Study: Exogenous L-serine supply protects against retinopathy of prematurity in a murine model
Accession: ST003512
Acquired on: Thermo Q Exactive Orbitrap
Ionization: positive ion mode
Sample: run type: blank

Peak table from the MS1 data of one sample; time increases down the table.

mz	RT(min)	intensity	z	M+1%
354.284	0.16	2.1e6	1	17
233.914	0.18	7.9e5	1	4
103.955	0.18	1.5e5	-	-
237.910	0.18	1.4e5	1	5
228.232	0.18	5.7e4	1	19
349.074	0.30	7.3e4	-	-
281.047	0.46	6.4e4	-	-
98.072	0.52	4.3e5	-	-
140.082	0.52	1.3e5	-	-
137.082	0.52	9.1e4	-	-
75.056	0.52	7.5e4	-	-
103.955	0.61	1.5e5	-	-
98.072	0.72	8.1e5	1	3
101.071	0.72	5.0e5	-	-
73.077	0.72	3.6e5	-	-
97.076	0.72	2.5e5	1	4
140.082	0.72	2.4e5	-	-
112.087	0.72	2.3e5	-	-
110.071	0.72	2.2e5	-	-
87.056	0.72	1.6e5	-	-
137.082	0.72	1.5e5	-	-
75.056	0.72	1.5e5	-	-
113.071	0.72	1.3e5	-	-
117.066	0.72	1.1e5	-	-
128.082	0.72	8.9e4	-	-
102.066	0.72	8.2e4	-	-
151.098	0.72	7.9e4	-	-
103.087	0.72	7.6e4	-	-
154.097	0.72	7.0e4	-	-
115.087	0.72	6.4e4	-	-
89.071	0.72	5.9e4	-	-
141.077	0.72	5.8e4	-	-
156.076	0.72	5.6e4	-	-
155.092	0.72	5.6e4	-	-
167.092	0.72	5.1e4	-	-
170.092	0.72	5.0e4	-	-
116.082	0.72	4.9e4	-	-
103.955	0.74	1.4e5	-	-
103.955	0.81	1.5e5	-	-
105.954	0.83	6.1e4	-	-
117.066	0.94	1.0e5	-	-
102.066	0.94	8.1e4	-	-
103.087	0.94	4.9e4	-	-
110.071	1.05	3.6e5	-	-
112.087	1.05	2.9e5	-	-
122.071	1.05	2.9e5	1	4
97.076	1.05	2.7e5	-	-
137.082	1.05	2.2e5	-	-
140.082	1.05	1.9e5	-	-
136.087	1.05	1.1e5	-	-
151.098	1.05	9.7e4	-	-
95.061	1.05	9.7e4	-	-
128.082	1.05	9.1e4	-	-
123.067	1.05	8.1e4	-	-
156.076	1.05	7.0e4	-	-
149.082	1.05	6.6e4	-	-
155.092	1.05	6.6e4	-	-
167.092	1.05	6.2e4	-	-
170.092	1.05	5.7e4	-	-
163.097	1.05	5.7e4	-	-
99.067	1.05	5.5e4	-	-
179.092	1.05	5.3e4	-	-
153.077	1.05	5.1e4	-	-
165.077	1.05	4.7e4	-	-
98.072	1.18	8.1e5	1	4
101.071	1.18	4.1e5	-	-
73.077	1.18	2.9e5	-	-
140.082	1.18	2.5e5	-	-
112.087	1.18	2.4e5	-	-
84.056	1.18	2.1e5	-	-
137.082	1.18	1.5e5	-	-
87.056	1.18	1.5e5	-	-
113.071	1.18	1.4e5	-	-
102.066	1.18	1.3e5	-	-
117.066	1.18	1.1e5	-	-
126.066	1.18	9.8e4	-	-
89.071	1.18	9.1e4	-	-
128.082	1.18	9.0e4	-	-
152.081	1.18	8.5e4	-	-
100.051	1.18	8.4e4	-	-
151.098	1.18	7.4e4	-	-
154.097	1.18	7.4e4	-	-
141.077	1.18	7.2e4	-	-
138.066	1.18	6.6e4	-	-
156.076	1.18	6.4e4	-	-
103.087	1.18	6.0e4	-	-
155.092	1.18	5.7e4	-	-
167.092	1.18	5.2e4	-	-
115.087	1.18	5.2e4	-	-
116.082	1.18	5.2e4	-	-
179.092	1.18	4.7e4	-	-
74.061	1.20	1.9e5	-	-
85.076	1.20	1.3e5	-	-
81.045	1.27	7.6e4	-	-
75.056	1.29	1.4e5	-	-
85.040	1.29	7.9e4	-	-
170.092	1.29	5.2e4	-	-
131.081	1.29	4.7e4	-	-
103.955	1.42	1.5e5	-	-
117.066	1.44	6.5e4	-	-
